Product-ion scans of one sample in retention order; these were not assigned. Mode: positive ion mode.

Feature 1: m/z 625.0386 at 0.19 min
m/z 623.031 Th / 33 | 622.028 Th / 100 | 558.017 Th / 6 | 541.008 Th / 5 | 540.005 Th / 16 | 477.989 Th / 8 | 475.994 Th / 4 | 393.970 Th / 6

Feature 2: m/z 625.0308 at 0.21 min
m/z 623.030 Th / 32 | 622.028 Th / 100 | 558.016 Th / 5 | 540.005 Th / 13 | 477.989 Th / 6 | 475.993 Th / 4 | 393.970 Th / 5

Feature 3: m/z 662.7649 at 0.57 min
m/z 377.203 Th / 22 | 292.103 Th / 25 | 274.093 Th / 100 | 270.146 Th / 25 | 256.081 Th / 20 | 214.071 Th / 17 | 204.088 Th / 35 | 197.045 Th / 35 | 196.060 Th / 17 | 189.124 Th / 27 | 186.076 Th / 26 | 179.032 Th / 22 | 167.034 Th / 32 | 121.029 Th / 29

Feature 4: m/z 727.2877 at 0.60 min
m/z 506.244 Th / 21 | 417.194 Th / 25 | 399.186 Th / 20 | 300.119 Th / 24 | 292.104 Th / 31 | 275.096 Th / 23 | 274.092 Th / 100 | 204.086 Th / 27 | 197.046 Th / 27 | 186.077 Th / 22 | 172.062 Th / 17 | 167.035 Th / 28 | 126.056 Th / 16 | 121.029 Th / 19

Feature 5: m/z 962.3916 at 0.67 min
m/z 657.231 Th / 15 | 509.248 Th / 16 | 495.176 Th / 18 | 366.140 Th / 59 | 306.167 Th / 38 | 292.102 Th / 53 | 274.092 Th / 81 | 204.087 Th / 100 | 201.121 Th / 14 | 187.082 Th / 20 | 186.078 Th / 39 | 168.066 Th / 17 | 167.038 Th / 16 | 126.055 Th / 17

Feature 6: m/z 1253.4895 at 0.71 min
m/z 948.333 Th / 20 | 800.340 Th / 22 | 657.237 Th / 26 | 509.242 Th / 25 | 495.181 Th / 49 | 366.141 Th / 27 | 306.166 Th / 39 | 292.103 Th / 45 | 274.093 Th / 90 | 204.087 Th / 100 | 189.088 Th / 17 | 186.076 Th / 20 | 168.066 Th / 15 | 126.055 Th / 19

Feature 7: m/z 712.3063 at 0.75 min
m/z 680.367 Th / 24 | 679.361 Th / 89 | 476.280 Th / 49 | 292.102 Th / 37 | 275.095 Th / 16 | 274.092 Th / 100 | 256.081 Th / 17 | 232.081 Th / 13 | 214.072 Th / 17 | 204.085 Th / 21 | 197.044 Th / 30 | 179.035 Th / 24 | 167.035 Th / 27 | 121.028 Th / 28

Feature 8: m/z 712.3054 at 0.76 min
m/z 680.358 Th / 21 | 679.361 Th / 87 | 477.283 Th / 17 | 476.281 Th / 56 | 292.100 Th / 34 | 274.092 Th / 100 | 256.080 Th / 20 | 214.074 Th / 20 | 204.087 Th / 19 | 197.046 Th / 30 | 179.034 Th / 18 | 167.035 Th / 33 | 151.039 Th / 17 | 121.028 Th / 23

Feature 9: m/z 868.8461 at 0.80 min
m/z 789.360 Th / 32 | 603.298 Th / 13 | 574.249 Th / 15 | 573.253 Th / 33 | 555.239 Th / 22 | 292.102 Th / 40 | 275.095 Th / 18 | 274.092 Th / 100 | 217.119 Th / 21 | 214.073 Th / 15 | 204.087 Th / 25 | 197.046 Th / 24 | 186.078 Th / 16 | 167.036 Th / 15

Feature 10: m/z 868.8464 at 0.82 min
m/z 789.363 Th / 32 | 573.255 Th / 40 | 555.240 Th / 23 | 292.102 Th / 37 | 275.094 Th / 19 | 274.092 Th / 100 | 256.080 Th / 16 | 217.120 Th / 23 | 204.088 Th / 24 | 197.042 Th / 19 | 186.077 Th / 18 | 179.035 Th / 15 | 167.035 Th / 17 | 126.056 Th / 15

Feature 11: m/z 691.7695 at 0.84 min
m/z 435.207 Th / 16 | 399.187 Th / 13 | 292.104 Th / 19 | 274.092 Th / 100 | 219.135 Th / 19 | 217.120 Th / 19 | 215.057 Th / 13 | 214.072 Th / 14 | 204.086 Th / 28 | 197.046 Th / 25 | 186.078 Th / 24 | 167.033 Th / 29 | 126.056 Th / 14 | 121.029 Th / 17

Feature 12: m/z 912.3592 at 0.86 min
m/z 877.396 Th / 13 | 876.398 Th / 32 | 660.282 Th / 23 | 642.270 Th / 17 | 292.103 Th / 36 | 275.098 Th / 24 | 274.093 Th / 100 | 256.082 Th / 16 | 217.118 Th / 13 | 214.073 Th / 12 | 204.087 Th / 15 | 197.045 Th / 18 | 179.035 Th / 12 | 167.034 Th / 16

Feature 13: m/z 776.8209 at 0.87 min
m/z 606.319 Th / 13 | 605.309 Th / 26 | 516.266 Th / 16 | 292.102 Th / 29 | 275.095 Th / 16 | 274.092 Th / 100 | 256.082 Th / 14 | 214.071 Th / 17 | 204.087 Th / 31 | 197.045 Th / 24 | 186.077 Th / 16 | 167.034 Th / 33 | 126.054 Th / 17 | 121.029 Th / 20

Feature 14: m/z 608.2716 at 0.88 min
m/z 444.245 Th / 45 | 426.234 Th / 45 | 325.189 Th / 59 | 292.103 Th / 27 | 274.092 Th / 100 | 230.113 Th / 68 | 212.104 Th / 30 | 204.088 Th / 33 | 197.044 Th / 54 | 179.034 Th / 26 | 178.050 Th / 26 | 167.035 Th / 85 | 151.038 Th / 45 | 126.054 Th / 72

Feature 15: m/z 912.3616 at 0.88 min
m/z 876.390 Th / 32 | 660.281 Th / 20 | 292.102 Th / 32 | 275.096 Th / 19 | 274.092 Th / 100 | 256.083 Th / 15 | 217.119 Th / 11 | 215.053 Th / 12 | 204.086 Th / 25 | 197.045 Th / 19 | 179.036 Th / 12 | 167.034 Th / 25 | 126.055 Th / 13 | 121.027 Th / 13

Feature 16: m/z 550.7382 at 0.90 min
m/z 426.236 Th / 13 | 274.091 Th / 39 | 215.139 Th / 100 | 204.090 Th / 12 | 197.044 Th / 14 | 187.147 Th / 16 | 186.075 Th / 22 | 185.092 Th / 13 | 179.033 Th / 11 | 167.036 Th / 19 | 144.062 Th / 11 | 140.075 Th / 11 | 138.056 Th / 22 | 121.030 Th / 20

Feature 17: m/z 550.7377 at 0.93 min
m/z 274.089 Th / 29 | 230.111 Th / 18 | 216.141 Th / 30 | 215.140 Th / 100 | 214.070 Th / 20 | 212.108 Th / 20 | 204.088 Th / 21 | 197.045 Th / 25 | 168.065 Th / 22 | 167.036 Th / 31 | 140.071 Th / 26 | 138.051 Th / 18 | 126.054 Th / 26 | 103.036 Th / 20

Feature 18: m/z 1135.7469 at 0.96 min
m/z 1077.426 Th / 14 | 657.227 Th / 21 | 366.141 Th / 62 | 293.103 Th / 13 | 292.102 Th / 46 | 275.096 Th / 19 | 274.092 Th / 100 | 256.081 Th / 15 | 204.087 Th / 86 | 197.044 Th / 16 | 186.077 Th / 21 | 168.066 Th / 26 | 167.033 Th / 11 | 138.055 Th / 30

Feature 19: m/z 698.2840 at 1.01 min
m/z 448.239 Th / 26 | 292.104 Th / 37 | 274.092 Th / 100 | 234.108 Th / 35 | 216.099 Th / 17 | 197.046 Th / 36 | 196.062 Th / 23 | 187.143 Th / 19 | 186.079 Th / 20 | 168.065 Th / 17 | 167.033 Th / 26 | 138.058 Th / 19 | 126.054 Th / 23 | 121.027 Th / 21

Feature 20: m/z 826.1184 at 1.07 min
m/z 624.043 Th / 6 | 623.030 Th / 17 | 622.029 Th / 100 | 205.097 Th / 11 | 204.086 Th / 4 | 203.107 Th / 4 | 189.078 Th / 8 | 188.071 Th / 40 | 146.062 Th / 5

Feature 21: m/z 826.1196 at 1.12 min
m/z 623.033 Th / 14 | 622.029 Th / 100 | 540.000 Th / 4 | 477.986 Th / 5 | 206.099 Th / 7 | 205.099 Th / 12 | 189.077 Th / 8 | 188.070 Th / 44 | 146.060 Th / 7

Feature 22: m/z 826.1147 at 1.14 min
m/z 623.027 Th / 13 | 622.028 Th / 100 | 540.007 Th / 5 | 314.080 Th / 5 | 205.097 Th / 12 | 204.090 Th / 7 | 188.071 Th / 39 | 144.081 Th / 4 | 138.057 Th / 8

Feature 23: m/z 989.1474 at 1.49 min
m/z 368.125 Th / 39 | 326.135 Th / 12 | 325.138 Th / 23 | 324.137 Th / 100 | 308.114 Th / 12 | 307.112 Th / 37 | 306.127 Th / 8 | 279.119 Th / 11 | 209.093 Th / 9 | 191.085 Th / 9 | 189.068 Th / 7 | 175.088 Th / 13 | 174.059 Th / 13 | 151.088 Th / 8

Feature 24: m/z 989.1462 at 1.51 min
m/z 369.128 Th / 6 | 368.125 Th / 22 | 326.137 Th / 11 | 325.141 Th / 21 | 324.137 Th / 100 | 308.115 Th / 13 | 307.111 Th / 43 | 279.117 Th / 13 | 209.088 Th / 8 | 191.084 Th / 14 | 189.071 Th / 13 | 175.086 Th / 17 | 174.060 Th / 13 | 151.086 Th / 8

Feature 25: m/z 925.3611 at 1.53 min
m/z 535.281 Th / 26 | 534.277 Th / 79 | 528.306 Th / 19 | 368.128 Th / 38 | 325.142 Th / 33 | 324.139 Th / 100 | 307.109 Th / 62 | 306.165 Th / 29 | 292.102 Th / 28 | 274.091 Th / 59 | 204.087 Th / 30 | 186.073 Th / 30 | 174.057 Th / 52 | 168.063 Th / 20

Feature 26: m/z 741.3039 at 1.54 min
m/z 535.277 Th / 14 | 534.277 Th / 30 | 316.154 Th / 14 | 306.166 Th / 14 | 292.102 Th / 33 | 275.096 Th / 16 | 274.093 Th / 100 | 256.081 Th / 18 | 229.118 Th / 15 | 204.088 Th / 19 | 197.045 Th / 29 | 189.087 Th / 15 | 167.034 Th / 26 | 121.028 Th / 14

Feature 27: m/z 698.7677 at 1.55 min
m/z 329.179 Th / 21 | 324.135 Th / 20 | 292.100 Th / 37 | 275.097 Th / 31 | 274.092 Th / 100 | 256.079 Th / 37 | 215.058 Th / 26 | 204.085 Th / 31 | 197.045 Th / 54 | 196.064 Th / 21 | 179.034 Th / 21 | 167.033 Th / 36 | 144.069 Th / 22 | 126.055 Th / 20

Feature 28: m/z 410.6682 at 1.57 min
m/z 348.177 Th / 14 | 282.152 Th / 24 | 273.147 Th / 17 | 255.133 Th / 19 | 244.128 Th / 14 | 231.094 Th / 18 | 225.123 Th / 51 | 213.125 Th / 100 | 201.065 Th / 14 | 160.043 Th / 54 | 145.076 Th / 14 | 128.071 Th / 24 | 126.052 Th / 16 | 114.035 Th / 29

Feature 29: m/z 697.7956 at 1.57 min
m/z 446.256 Th / 42 | 428.252 Th / 44 | 324.137 Th / 30 | 292.101 Th / 56 | 275.098 Th / 26 | 274.092 Th / 100 | 256.082 Th / 29 | 214.074 Th / 27 | 204.087 Th / 40 | 197.045 Th / 31 | 186.077 Th / 30 | 179.034 Th / 29 | 167.034 Th / 32 | 126.056 Th / 34

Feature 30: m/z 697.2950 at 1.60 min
m/z 428.245 Th / 25 | 292.103 Th / 33 | 274.092 Th / 100 | 256.084 Th / 16 | 247.114 Th / 22 | 228.135 Th / 16 | 215.057 Th / 20 | 204.087 Th / 34 | 197.044 Th / 44 | 186.077 Th / 25 | 168.065 Th / 17 | 167.034 Th / 44 | 144.065 Th / 26 | 121.027 Th / 22

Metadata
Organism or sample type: Mus musculus
Mass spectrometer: impact
Study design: Fecal metabolomics of ApoE knockout mice kept under normal oxygen or hypoxia, with some animals also given antibiotics. The design tests how hypoxia and antibiotic treatment change the fecal metabolome.
This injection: genotype: ApoE knockout; material: feces
Project: ApoE-Knockout Mice Hypoxia Antibiotics
